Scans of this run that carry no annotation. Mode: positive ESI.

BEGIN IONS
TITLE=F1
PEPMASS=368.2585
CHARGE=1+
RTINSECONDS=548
79.0546 61
81.0703 50
95.0857 100
107.0857 68
119.0690 45
149.0233 54
287.2015 55
291.6882 65
END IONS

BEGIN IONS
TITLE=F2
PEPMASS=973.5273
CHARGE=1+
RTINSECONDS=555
151.0384 43
199.1070 15
215.1787 24
225.1628 32
243.1734 100
270.1437 36
282.1801 35
296.1955 15
355.1954 77
356.1981 15
367.2256 19
377.2094 23
395.2201 33
440.2494 43
END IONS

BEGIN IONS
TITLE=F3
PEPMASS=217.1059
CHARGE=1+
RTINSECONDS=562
55.0547 3
69.0704 30
83.0493 9
83.0855 3
89.0599 4
95.0858 3
101.0596 3
111.0440 29
111.1169 20
129.0700 3
155.0697 49
173.0804 42
199.0970 3
217.1045 100
END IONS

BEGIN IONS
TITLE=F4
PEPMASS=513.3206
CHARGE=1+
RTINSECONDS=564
159.0918 11
185.1067 22
197.1068 7
198.1149 7
256.2635 6
257.1637 4
441.2642 100
442.2665 24
455.2828 5
END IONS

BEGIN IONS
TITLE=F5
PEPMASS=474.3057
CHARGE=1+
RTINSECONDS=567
175.0759 5
303.2650 5
329.2471 23
331.2620 18
332.2686 4
339.2308 6
347.2573 5
357.2393 29
375.2513 100
376.2550 15
377.2661 4
385.2376 7
403.2469 23
427.0371 4
END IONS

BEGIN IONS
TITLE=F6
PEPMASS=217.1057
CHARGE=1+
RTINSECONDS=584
69.0705 15
83.0494 7
101.0597 2
111.0441 20
111.1167 12
129.0541 3
129.0710 2
155.0698 47
161.0950 4
173.0804 42
199.0964 3
217.1047 100
END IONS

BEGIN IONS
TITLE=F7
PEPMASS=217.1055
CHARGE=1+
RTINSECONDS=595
69.0704 29
83.0495 4
89.0599 4
101.0600 3
111.0441 21
111.1172 14
117.9473 2
119.0854 3
155.0699 47
173.0804 43
217.1045 100
END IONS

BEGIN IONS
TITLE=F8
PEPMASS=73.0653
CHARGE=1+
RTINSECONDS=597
65.9533 18
70.1935 16
73.0652 100
END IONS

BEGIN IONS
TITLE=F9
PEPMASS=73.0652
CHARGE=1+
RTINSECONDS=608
56.0502 22
59.9878 9
63.9406 10
71.0897 10
73.0655 100
END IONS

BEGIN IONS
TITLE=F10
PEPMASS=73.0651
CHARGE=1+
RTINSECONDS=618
53.4232 10
56.0500 17
68.8331 9
73.0653 100
END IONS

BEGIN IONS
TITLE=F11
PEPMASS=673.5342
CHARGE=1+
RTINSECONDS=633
75.0265 100
93.0368 28
117.0729 36
286.2182 14
304.2290 26
328.2657 8
END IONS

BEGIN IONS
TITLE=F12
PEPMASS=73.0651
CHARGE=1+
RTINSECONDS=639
53.1252 12
56.0501 19
61.9150 14
73.0653 100
END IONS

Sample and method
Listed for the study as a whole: Bacteria, Fungi
Acquired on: Q Exactive Plus
Setting: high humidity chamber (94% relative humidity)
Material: building material coupon swab
Data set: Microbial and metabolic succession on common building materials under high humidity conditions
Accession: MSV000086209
